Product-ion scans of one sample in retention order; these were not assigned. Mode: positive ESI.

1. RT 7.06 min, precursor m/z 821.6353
MZ  Relative
156.083  338
157.136  467
158.096  792
158.184  247
159.099  403
162.128  338
428.252  338
488.351  857
551.398  338
685.440  1000
686.408  325
778.406  299
817.875  260

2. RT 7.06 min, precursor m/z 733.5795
MZ  Relative
342.287  312
551.339  391
607.381  500
650.437  578
687.443  766
688.420  859
689.450  1000

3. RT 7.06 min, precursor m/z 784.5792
MZ  Relative
122.098  1000
123.096  320
124.088  190
125.092  55
211.095  53
348.173  65
439.194  95
495.266  75
497.269  45
551.334  121
607.388  73
608.372  97
663.441  67
779.883  59

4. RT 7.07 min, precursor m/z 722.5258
MZ  Relative
159.099  80
439.201  417
495.266  676
496.269  95
551.330  477
552.330  143
607.400  511
608.388  217
609.395  101
663.456  177
664.459  111
683.236  163
685.438  1000
686.438  223

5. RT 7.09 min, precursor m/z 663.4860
MZ  Relative
327.081  99
383.142  262
384.148  46
439.205  389
440.206  99
495.266  1000
496.267  194
497.271  50
551.328  659
552.327  233
607.390  282
608.394  90

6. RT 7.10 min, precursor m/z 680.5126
MZ  Relative
327.076  155
364.146  82
383.146  89
439.203  591
440.211  102
495.262  1000
496.265  250
551.328  616
552.323  214
554.320  114
607.391  670
608.395  198
663.454  257
664.454  86

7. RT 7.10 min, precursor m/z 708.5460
MZ  Relative
383.135  271
439.201  517
440.201  135
495.262  625
496.275  222
547.215  120
551.331  569
552.333  357
607.386  1000
608.384  123
609.399  123
663.450  468
664.456  246
705.480  259

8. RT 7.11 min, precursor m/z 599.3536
MZ  Relative
173.152  900
177.108  967
211.091  667
289.247  967
401.396  1000
466.228  733
597.490  800

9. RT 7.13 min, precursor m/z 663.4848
MZ  Relative
327.075  64
383.138  332
384.145  45
439.204  612
440.205  137
495.266  1000
496.265  240
497.284  49
551.325  875
552.327  195
553.331  60
607.392  207
608.389  212
661.461  41

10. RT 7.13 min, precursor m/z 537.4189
MZ  Relative
172.114  645
199.075  1000
314.208  774
367.082  1000
369.206  677

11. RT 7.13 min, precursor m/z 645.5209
MZ  Relative
284.314  199
309.122  122
317.164  160
427.355  186
476.899  147
537.388  122
601.334  1000
602.334  366
603.363  122
604.328  135
642.425  128
643.529  141

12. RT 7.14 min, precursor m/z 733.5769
MZ  Relative
137.138  667
153.142  1000
283.154  695
331.117  583
353.293  917
495.265  750
551.322  667
607.380  667
608.386  611
609.392  611
687.446  639
688.471  695
688.695  723
691.425  945

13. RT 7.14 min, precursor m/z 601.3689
MZ  Relative
198.078  750
235.057  800
290.104  500
303.266  475
409.339  525
509.278  475
564.208  1000
588.320  575
598.391  1000
599.305  951
599.618  775

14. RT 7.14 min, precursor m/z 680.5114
MZ  Relative
89.059  94
383.136  339
384.141  91
439.207  1000
440.202  198
495.261  995
496.267  380
497.267  128
551.325  922
552.328  594
607.385  482
608.397  297
663.451  307
664.453  167

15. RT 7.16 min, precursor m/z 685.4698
MZ  Relative
117.090  537
156.138  519
225.051  593
308.180  537
327.080  611
492.911  537
497.289  889
551.297  648
553.315  593
573.005  593
615.020  1000
618.376  741
664.445  574
666.453  574

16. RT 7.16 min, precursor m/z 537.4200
MZ  Relative
115.016  427
180.988  305
279.178  281
361.909  256
369.210  1000
370.202  549
457.064  256
471.692  305
534.406  305
534.936  293
535.383  476

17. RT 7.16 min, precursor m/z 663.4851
MZ  Relative
327.077  75
363.167  42
383.141  326
384.144  115
439.199  395
440.213  145
495.261  1000
496.263  183
551.323  720
552.325  188
553.336  45
607.385  221
608.382  90

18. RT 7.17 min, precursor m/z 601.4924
MZ  Relative
256.178  579
287.287  816
320.166  842
329.170  631
332.277  579
370.840  921
397.153  553
481.096  579
491.243  605
521.329  1000
587.947  1000
598.394  710
599.344  710
599.903  816

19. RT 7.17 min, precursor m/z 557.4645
MZ  Relative
274.258  594
396.746  906
419.340  656
529.408  719
535.349  625
554.562  1000

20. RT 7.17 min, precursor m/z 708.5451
MZ  Relative
383.139  179
439.198  682
440.201  175
495.265  1000
496.268  365
497.254  157
551.326  843
552.328  265
553.316  100
607.389  757
608.389  219
663.459  352
664.455  206
705.502  97

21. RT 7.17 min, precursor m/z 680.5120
MZ  Relative
348.837  69
383.133  138
384.127  69
439.200  505
440.206  99
495.259  1000
496.262  186
529.481  82
551.327  507
552.325  104
607.383  498
608.383  186
609.409  95
663.450  180

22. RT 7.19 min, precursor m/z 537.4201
MZ  Relative
159.928  1000
191.116  715
195.129  834
215.189  452
279.158  595
282.276  571
293.097  905
333.139  524
369.190  500
370.220  524
453.368  476
491.429  571
511.828  548
535.389  905

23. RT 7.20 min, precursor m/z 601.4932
MZ  Relative
174.160  604
288.207  396
297.226  396
488.903  604
506.292  979
597.587  521
598.257  417
599.326  1000
599.599  396

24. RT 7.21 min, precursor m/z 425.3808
MZ  Relative
93.067  522
238.165  299
257.313  448
263.278  463
408.283  328
423.324  1000

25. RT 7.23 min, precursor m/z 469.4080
MZ  Relative
83.088  369
171.013  252
172.118  1000
173.111  282
202.989  214
203.098  223
266.100  243
269.098  223
279.095  243
326.738  223
368.344  243
423.361  291
429.310  252
467.323  233

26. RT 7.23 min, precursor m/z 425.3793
MZ  Relative
353.175  53
365.292  46
391.259  51
393.267  49
407.296  209
408.336  46
409.290  77
423.324  1000

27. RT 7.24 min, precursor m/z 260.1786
MZ  Relative
147.065  196
159.068  144
162.056  229
175.065  1000
176.076  255
186.102  131
188.070  235
190.061  229
198.079  268

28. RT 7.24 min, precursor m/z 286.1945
MZ  Relative
143.091  124
146.061  107
147.076  103
158.065  286
174.065  141
175.064  688
184.073  107
186.056  1000
187.063  295
188.073  521
189.075  115
198.102  158
201.077  145
284.323  128

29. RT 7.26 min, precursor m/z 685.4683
MZ  Relative
272.206  733
286.167  767
334.071  733
406.252  1000
417.336  833
471.198  700
496.275  633
521.406  633
528.240  733
610.434  666

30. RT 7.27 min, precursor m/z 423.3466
MZ  Relative
150.028  188
151.146  457
209.137  159
277.277  174
353.235  297
365.255  246
367.231  196
376.239  167
391.266  515
393.275  181
407.297  1000
408.304  275
420.350  181
421.330  268

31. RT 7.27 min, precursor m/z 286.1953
MZ  Relative
146.061  150
147.071  106
174.060  341
175.066  1000
184.072  181
185.090  62
186.056  881
188.068  473
196.083  93
200.088  221
201.086  181
215.097  111
258.174  88
284.331  150

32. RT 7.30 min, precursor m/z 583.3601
MZ  Relative
90.976  914
172.131  714
215.040  886
231.165  829
269.185  743
311.323  829
345.218  1000
381.262  657
457.313  657
497.272  743
499.161  1000
540.319  629
541.327  714
554.171  629

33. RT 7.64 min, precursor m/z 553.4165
MZ  Relative
263.200  50
313.181  1000
314.185  139
550.627  70

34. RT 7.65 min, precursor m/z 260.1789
MZ  Relative
119.078  140
146.056  266
159.067  175
175.061  1000
176.083  203
186.048  203
188.071  168
189.095  147
205.000  182
258.150  112

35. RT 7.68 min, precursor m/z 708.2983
MZ  Relative
317.030  112
334.034  122
383.086  114
423.016  88
607.394  88
635.147  94
637.156  101
651.199  278
652.199  112
667.232  1000
668.238  377
669.228  465
671.217  148
685.260  107

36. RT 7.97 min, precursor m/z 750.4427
MZ  Relative
140.064  101
162.112  137
265.962  85
269.111  77
271.983  77
302.146  125
609.454  77
615.578  85
693.342  77
694.337  52
709.372  1000
710.385  564
711.371  464
712.376  169

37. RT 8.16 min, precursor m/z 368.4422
MZ  Relative
161.115  488
324.326  1000

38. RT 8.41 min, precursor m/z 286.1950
MZ  Relative
146.063  131
174.058  145
175.064  1000
176.074  179
186.055  455
187.055  379
188.076  214
189.076  131
200.077  400
202.080  221
203.087  241
284.321  138

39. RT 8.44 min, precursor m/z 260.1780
MZ  Relative
146.059  412
147.075  177
158.063  140
172.078  272
175.064  1000
176.066  588
186.050  287
188.072  456
202.109  243
218.153  169
246.129  154
258.155  412

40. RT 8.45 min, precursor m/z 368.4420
MZ  Relative
124.110  1000
324.326  474
325.339  711
365.143  526

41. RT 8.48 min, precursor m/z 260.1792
MZ  Relative
118.065  186
146.057  207
146.111  186
147.070  207
158.064  145
175.066  1000
176.067  214
186.068  145
187.068  152
188.075  338
189.078  193
200.066  193
257.304  172

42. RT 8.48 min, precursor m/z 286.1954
MZ  Relative
116.141  75
146.061  196
147.066  154
160.082  94
174.051  72
175.064  568
176.073  127
186.059  1000
187.050  66
188.072  236
201.086  88
202.083  199
215.087  72
284.345  75

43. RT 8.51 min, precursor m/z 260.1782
MZ  Relative
119.079  91
146.057  144
147.065  248
159.060  165
161.051  117
172.075  152
175.065  1000
176.067  96
186.061  344
188.072  278
190.132  165
215.125  113
228.114  87
258.143  126

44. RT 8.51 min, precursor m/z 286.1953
MZ  Relative
146.065  451
159.068  133
175.067  728
183.053  173
186.059  1000
187.063  121
188.070  647
189.084  266
192.070  185
198.065  231
200.075  173
201.095  121
202.100  133
228.152  121

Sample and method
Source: Pseudomonas aeruginosa
Mass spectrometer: microTOF LC
Sample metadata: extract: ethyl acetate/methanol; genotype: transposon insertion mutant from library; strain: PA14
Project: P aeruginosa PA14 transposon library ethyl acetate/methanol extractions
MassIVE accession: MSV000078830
